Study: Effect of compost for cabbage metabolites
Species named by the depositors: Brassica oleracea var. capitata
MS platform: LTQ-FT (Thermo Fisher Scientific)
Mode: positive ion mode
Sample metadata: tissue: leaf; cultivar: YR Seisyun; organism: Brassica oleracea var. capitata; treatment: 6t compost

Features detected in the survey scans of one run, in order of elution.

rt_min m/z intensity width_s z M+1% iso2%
49.67 223.474 1.1e4 74 - - -
49.67 610.307 9.1e3 36 - - -
49.71 770.490 4.1e4 40 - - -
49.71 308.000 3.5e4 28 - - -
49.71 1065.638 2.4e4 53 - - -
49.71 786.465 1.2e4 27 - - -
49.74 765.496 2.8e4 35 - - -
49.74 865.588 2.5e4 25 - - -
49.74 1125.618 1.6e4 38 - - -
49.74 586.466 1.2e4 11 - - -
49.74 117.591 1.2e4 28 - - -
49.74 327.271 1.1e4 31 - - -
49.74 748.477 1.1e4 42 - - -
49.74 831.573 1.0e4 25 - - -
49.74 382.266 9.4e3 31 - - -
49.77 1183.666 2.3e4 53 - - -
49.77 1219.780 2.0e4 110 - - -
49.77 747.490 1.4e4 14 - - -
49.77 1185.170 1.3e4 38 - - -
49.77 818.562 9.0e3 27 - - -
49.80 626.478 4.1e4 31 - - -
49.80 382.029 3.1e4 29 - - -
49.80 1123.536 2.9e4 49 1 66 64
49.80 1495.007 2.9e4 25 - - -
49.80 785.461 2.5e4 38 - - -
49.80 585.472 1.9e4 31 1 29 -
49.80 292.727 1.3e4 27 - - -
49.80 585.412 8.5e3 21 - - -
49.80 747.538 8.2e3 21 - - -
49.83 309.998 3.0e4 43 - - -
49.83 778.548 2.3e4 29 - - -
49.83 1021.767 1.9e4 42 - - -
49.83 826.560 1.7e4 37 1 47 -
49.83 769.449 1.6e4 23 - - -
49.83 1101.613 1.2e4 23 - - -
49.83 223.476 1.2e4 31 - - -
49.83 1127.689 8.2e3 19 - - -
49.83 292.731 7.2e3 21 - - -
49.87 585.441 2.6e4 19 - - -
49.87 377.037 2.3e4 46 - - -
